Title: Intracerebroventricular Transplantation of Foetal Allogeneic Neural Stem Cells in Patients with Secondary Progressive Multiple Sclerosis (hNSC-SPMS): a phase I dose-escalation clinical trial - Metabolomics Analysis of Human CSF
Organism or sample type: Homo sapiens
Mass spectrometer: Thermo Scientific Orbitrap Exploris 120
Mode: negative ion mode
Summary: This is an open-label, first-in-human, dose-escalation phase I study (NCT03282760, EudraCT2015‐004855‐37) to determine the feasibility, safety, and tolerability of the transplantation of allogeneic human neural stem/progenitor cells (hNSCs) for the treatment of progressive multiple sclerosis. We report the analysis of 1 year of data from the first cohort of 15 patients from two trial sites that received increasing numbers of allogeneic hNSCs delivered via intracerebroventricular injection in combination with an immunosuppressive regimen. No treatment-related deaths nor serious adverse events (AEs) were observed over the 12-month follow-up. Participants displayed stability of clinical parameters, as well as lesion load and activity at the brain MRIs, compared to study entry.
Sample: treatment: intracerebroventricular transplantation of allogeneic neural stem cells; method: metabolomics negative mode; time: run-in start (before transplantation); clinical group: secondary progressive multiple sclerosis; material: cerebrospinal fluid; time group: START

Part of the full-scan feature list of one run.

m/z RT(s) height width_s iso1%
227.022 117 3.6e5 1 -
144.045 117 3.3e5 2 -
269.034 117 2.3e5 2 -
74.990 117 1.6e5 2 -
317.037 117 1.5e5 3 -
66.010 117 1.4e5 67 -
142.975 117 8.2e4 10 -
122.025 117 7.2e4 5 -
143.108 117 6.0e5 1 -
146.966 117 2.4e5 10 -
253.093 117 2.1e5 10 -
271.155 117 1.3e5 3 -
162.104 117 1.0e5 8 -
377.299 117 9.6e4 2 -
401.218 117 8.6e4 3 -
237.098 117 1.1e6 10 -
168.030 117 3.2e5 3 -
283.104 117 2.8e5 11 -
160.936 117 1.5e5 11 -
182.989 117 1.4e5 1 -
163.040 117 1.1e5 13 -
335.021 117 1.1e5 6 -
207.106 117 9.5e5 8 -
222.121 117 7.6e5 11 -
136.863 117 4.1e5 4 -
295.086 117 1.4e5 11 -
273.075 117 1.1e5 9 -
359.065 118 5.1e5 8 -
150.989 118 3.8e5 1 -
235.065 118 2.3e5 1 -
256.192 118 2.0e5 1 -
155.071 118 1.6e5 1 -
323.169 118 1.3e5 2 -
301.060 118 1.4e6 1 -
279.164 118 9.6e5 1 11
138.020 118 4.8e5 2 -
226.987 118 3.7e5 1 -
393.172 118 3.1e5 2 -
379.156 118 2.8e5 1 -
421.223 118 2.6e5 1 -
369.127 118 2.5e5 2 -
302.059 118 2.3e5 1 -
303.057 118 1.4e5 1 -
127.897 118 1.1e5 8 -
396.147 118 1.0e5 1 -
325.166 118 8.3e4 1 -
299.026 118 9.7e5 1 -
297.120 118 4.5e5 10 -
312.731 118 3.2e5 5 -
227.059 118 2.8e5 1 -
226.065 118 2.6e5 1 -
329.233 118 1.8e5 2 -
238.098 118 1.1e5 10 -
238.102 118 1.0e5 10 -
171.832 118 8.7e4 4 -
297.207 118 6.6e4 1 -
305.216 119 8.5e5 1 17
253.075 119 1.9e5 2 -
445.296 119 1.6e5 1 -
277.181 119 8.7e4 1 -
316.727 119 8.6e4 5 -
161.100 119 9.6e5 6 -
147.947 119 5.5e5 11 -
214.833 119 3.7e5 6 -
212.835 119 3.5e5 6 -
125.900 119 2.6e5 10 -
167.837 119 2.0e5 3 -
314.729 119 2.0e5 5 -
310.733 119 1.7e5 5 -
236.879 119 1.3e5 4 -
223.125 119 1.2e5 11 -
307.155 119 8.3e4 1 -
185.155 119 7.1e4 6 -
225.796 119 1.0e6 8 -
149.945 119 2.4e5 7 -
216.830 119 1.5e5 5 -
332.174 119 1.3e5 2 -
228.991 119 1.1e5 8 -
303.181 119 1.0e5 1 -
156.067 119 9.1e4 3 -
105.955 119 9.1e4 9 -
337.184 119 8.5e4 2 -
251.078 119 8.1e4 1 -
331.213 119 6.9e4 1 -
397.227 119 1.1e6 1 -
123.902 119 7.0e5 12 -
407.187 119 2.9e5 2 -
227.794 119 2.4e5 9 -
383.143 119 2.2e5 2 -
237.044 119 1.2e5 1 -
239.023 119 1.1e5 1 -
269.212 119 9.7e4 9 -
425.110 119 7.2e4 1 -
149.061 120 1.3e6 2 12
150.002 120 6.2e5 1 -
199.134 120 5.3e5 3 -
421.227 120 4.3e5 1 -
257.176 120 4.1e5 2 18
103.957 120 2.1e5 5 -
253.145 120 7.9e4 5 -
441.253 120 4.4e5 1 -
238.877 120 1.4e5 6 -
172.958 120 9.4e4 2 -
523.135 120 7.5e4 5 -
353.014 120 1.5e6 1 -
318.036 120 7.4e5 1 -
355.011 120 6.6e5 1 -
161.046 120 6.6e5 1 -
178.077 120 5.5e5 1 -
319.034 120 5.1e5 1 -
275.114 120 5.0e5 2 -
261.098 120 5.0e5 1 -
380.033 120 2.6e5 1 -
91.022 120 2.6e5 3 -
379.055 120 2.4e5 1 -
485.280 120 2.4e5 1 -
365.039 120 2.3e5 1 -
415.234 120 2.2e5 1 -
321.120 120 2.0e5 2 -
214.153 120 8.7e4 4 -
223.082 120 8.6e4 9 -
431.032 120 8.5e4 2 -
426.187 120 8.0e4 4 -
122.951 120 7.7e4 8 -
409.236 121 6.4e5 1 22
403.197 121 3.2e5 1 -
302.005 121 2.4e5 1 -
313.042 121 2.0e5 2 -
241.108 121 1.5e5 1 -
303.002 121 1.4e5 1 -
147.959 121 1.1e5 76 -
389.182 121 9.3e4 2 -
269.176 121 8.3e4 7 -
114.936 121 8.1e4 7 -
111.045 121 6.6e4 3 -
343.213 121 1.4e6 1 18
179.986 121 1.2e6 1 -
286.202 121 8.8e5 1 -
445.296 121 7.0e5 1 33
708.349 121 4.6e5 1 103
329.288 121 3.4e5 7 -
181.983 121 3.3e5 1 -
291.160 121 2.1e5 1 -
169.087 121 2.0e5 2 -
421.203 121 1.9e5 1 -
397.158 121 1.6e5 1 -
358.993 121 1.3e5 2 -
261.080 121 1.1e5 2 -
319.232 121 1.1e5 1 -
211.134 121 1.0e5 3 -
171.139 121 8.9e4 21 -
282.995 121 8.4e4 1 -
239.095 121 8.3e4 4 -
367.029 121 7.3e4 2 -
307.195 121 4.5e5 4 17
226.181 121 2.6e5 1 -
236.105 121 1.1e5 1 -
522.137 121 1.0e5 16 -
408.268 121 6.7e4 3 -
375.257 121 6.7e4 4 -
357.192 121 6.6e4 5 -
337.206 121 8.4e5 1 -
300.026 121 6.1e5 2 -
237.044 121 4.7e5 2 -
335.117 121 3.8e5 1 -
152.035 121 3.2e5 3 -
335.135 121 2.8e5 3 -
390.295 121 2.0e5 12 -
455.267 121 6.7e4 3 -
316.074 122 4.9e5 1 -
226.025 122 3.1e5 1 -
285.171 122 3.0e5 2 -
435.252 122 2.9e5 2 -
311.117 122 2.5e5 8 -
167.020 122 2.5e5 2 -
302.059 122 2.4e5 1 -
303.057 122 2.0e5 1 -
291.031 122 1.9e5 1 -
171.832 122 1.0e5 4 -
730.142 122 8.4e4 2 -
146.035 122 8.2e4 8 -
242.038 122 6.6e4 2 -
270.208 122 6.4e5 1 -
277.145 122 6.1e5 1 -
65.015 122 2.4e5 5 -
392.317 122 8.3e4 6 -
314.083 122 8.2e4 4 -
185.082 122 7.1e4 2 -
381.232 122 6.1e5 1 -
158.061 122 5.9e5 1 -
427.032 122 4.2e5 2 25
175.076 122 1.9e5 3 -
377.300 122 1.9e5 2 -
391.056 122 1.9e5 2 -
433.012 122 1.4e5 5 -
832.607 122 1.2e5 5 -
434.011 122 8.8e4 3 -
158.910 122 8.8e4 5 -
417.211 122 7.2e5 1 -
429.180 122 3.5e5 4 17
471.263 122 1.2e5 4 -
347.094 122 1.2e5 6 -
454.052 122 1.1e5 2 -
330.292 122 8.6e4 6 -
295.155 122 7.7e4 2 -
163.076 123 1.1e6 1 14
366.164 123 2.7e5 6 -
136.967 123 1.8e5 9 -
243.160 123 1.4e5 2 -
445.138 123 1.0e5 7 -
469.292 123 1.0e5 2 -
173.829 123 6.9e4 4 -
255.055 123 1.3e6 1 -
275.114 123 1.0e6 2 13
215.165 123 9.0e5 1 -
227.165 123 3.6e5 2 -
317.073 123 3.5e5 1 -
283.049 123 3.0e5 1 -
239.023 123 2.0e5 2 -
420.153 123 1.7e5 6 -
191.071 123 1.5e5 4 -
227.022 123 1.5e5 1 -
444.142 123 1.4e5 6 -
241.003 123 1.3e5 2 -
68.996 123 1.2e5 4 -
372.138 123 7.6e4 6 -
357.014 123 6.7e5 1 26
469.283 123 3.6e5 1 15
177.056 123 2.9e5 2 -
285.207 123 1.4e5 3 -
368.265 123 1.3e5 5 -
158.910 123 1.0e5 2 -
501.111 123 1.0e5 5 -
655.159 123 1.0e5 6 -
191.108 123 1.0e5 3 -
715.126 123 8.9e4 5 -
816.577 123 8.4e4 2 -
187.098 123 8.3e4 8 -
269.249 123 7.8e4 6 -
412.998 123 7.8e4 1 -
435.278 123 7.4e4 2 -
74.990 123 6.8e4 2 -
305.031 124 1.1e6 1 -
291.016 124 8.5e5 1 -
631.123 124 5.3e5 1 51
355.028 124 2.6e5 1 -
182.955 124 2.5e5 9 -
329.233 124 2.0e5 1 -
383.045 124 1.9e5 1 -
397.061 124 1.7e5 1 -
271.888 124 1.6e5 9 -
171.832 124 1.6e5 2 -
306.031 124 1.4e5 2 -
429.050 124 1.4e5 2 -
412.956 124 1.3e5 1 -
380.050 124 1.3e5 2 -
283.109 124 1.2e5 2 -
844.607 124 1.1e5 4 -
447.064 124 9.0e4 4 -
307.028 124 8.3e4 1 -
403.270 124 7.3e4 4 -
489.147 124 6.5e4 5 -
401.302 124 1.1e6 1 23
352.033 124 6.8e5 2 -
229.181 124 6.6e5 1 -
289.073 124 4.8e5 1 -
354.030 124 2.9e5 2 -
269.889 124 2.0e5 8 -
318.053 124 1.6e5 2 -
872.694 124 1.2e5 4 -
810.529 124 1.1e5 2 -
211.095 124 8.8e4 2 -
414.954 124 8.3e4 1 -
311.981 124 8.2e4 2 -
237.150 124 1.0e6 2 14
237.044 124 6.2e5 2 -
156.912 124 3.7e5 4 -
366.088 124 3.0e5 1 -
473.403 124 2.8e5 3 -
281.249 124 1.6e5 4 -
392.318 124 1.4e5 2 -
276.113 124 1.2e5 1 -
445.085 124 9.7e4 14 -
371.066 124 9.2e4 3 -
160.908 124 8.9e4 2 -
449.312 124 8.7e4 2 -
167.108 124 7.8e4 4 -
305.067 124 7.4e5 1 -
341.044 124 5.4e5 1 -
379.050 124 3.5e5 2 -
317.061 124 2.1e5 2 -
177.092 124 2.0e5 3 -
92.928 124 1.8e5 8 -
283.192 124 1.7e5 2 -
847.626 124 1.7e5 6 36
761.581 124 8.3e4 5 -
114.921 124 7.0e4 2 -
121.944 124 6.6e4 4 -
301.006 125 9.0e5 1 -
180.957 125 5.2e5 11 -
271.192 125 5.1e5 1 -
378.053 125 5.0e5 2 -
489.278 125 3.6e5 1 -
293.176 125 2.8e5 2 -
256.054 125 2.7e5 1 -
256.236 125 2.4e5 15 -
253.217 125 2.4e5 8 -
215.051 125 2.3e5 1 -
871.691 125 2.1e5 5 -
249.841 125 2.1e5 3 -
257.051 125 1.5e5 3 -
473.385 125 1.4e5 5 -
669.120 125 1.4e5 4 64
155.108 125 1.4e5 4 -
158.939 125 1.4e5 6 -
729.142 125 1.4e5 2 -
216.854 125 1.2e5 3 -
381.195 125 9.2e4 5 -
256.846 125 9.0e4 5 -
87.045 125 8.0e4 2 -
855.659 125 7.6e4 1 -
253.145 125 7.0e4 4 -
361.063 125 1.3e6 1 -
213.150 125 8.8e5 1 -
245.845 125 5.1e5 4 -
417.322 125 4.0e5 14 30
375.079 125 3.8e5 1 -
166.051 125 3.2e5 2 -
509.362 125 2.4e5 2 -
362.062 125 1.9e5 1 -
155.002 125 1.7e5 11 -
224.804 125 1.6e5 5 -
363.060 125 1.6e5 1 -
302.005 125 1.6e5 2 -
893.156 125 1.5e5 2 76
211.127 125 1.3e5 5 -
427.182 125 1.0e5 2 -
533.352 125 1.0e5 5 -
403.307 125 9.6e4 3 -
115.004 125 9.5e4 6 -
295.086 125 9.2e4 2 -
282.995 125 9.1e4 3 -
820.607 125 8.4e4 7 -
201.957 125 8.3e4 2 -
247.843 125 5.2e5 4 -
169.834 125 4.7e5 5 -
446.170 125 4.6e5 2 -
403.289 125 4.0e5 6 20
377.290 125 3.6e5 5 32
443.196 125 3.4e5 9 -
357.228 125 2.8e5 2 26
324.218 125 1.8e5 2 -
138.860 125 1.5e5 8 -
287.223 125 1.4e5 2 -
158.910 125 1.4e5 2 -
98.907 125 1.2e5 6 -
843.659 125 1.1e5 7 -
870.623 125 1.1e5 4 -
226.801 125 9.5e4 6 -
804.198 125 8.6e4 6 -
497.167 125 7.5e4 1 -
521.219 125 7.0e4 4 -
179.071 125 1.3e6 1 -
366.222 125 9.8e5 6 17
283.264 125 7.8e5 11 21
367.215 125 4.8e5 6 22
367.262 125 4.4e5 5 -
421.148 125 4.3e5 5 -
917.981 125 4.2e5 1 -
383.175 125 4.2e5 8 19
411.170 125 4.1e5 6 -
392.309 125 4.0e5 2 -
534.409 125 3.5e5 4 -
306.197 125 3.4e5 6 -
343.171 125 3.4e5 2 -
377.299 125 3.3e5 2 -
846.623 125 3.1e5 6 -
449.295 125 2.6e5 2 -
525.201 125 2.0e5 5 -
869.675 125 2.0e5 6 -
447.312 125 1.9e5 1 -
454.274 125 1.8e5 5 -
205.087 125 1.8e5 1 -
405.304 125 1.7e5 3 -
743.139 125 1.7e5 5 66
467.232 125 1.6e5 5 -
403.325 125 1.6e5 2 -
357.247 125 1.3e5 6 -
112.923 125 1.1e5 7 -
469.292 125 1.0e5 2 -
803.197 125 9.9e4 9 -
593.373 125 9.6e4 5 -
804.612 125 8.2e4 8 -
503.163 125 7.2e4 7 -
536.381 125 6.7e4 2 -
425.185 126 9.0e5 6 17
519.391 126 6.3e5 2 25
417.341 126 5.6e5 4 24
371.138 126 4.5e5 7 -
189.092 126 4.1e5 1 -
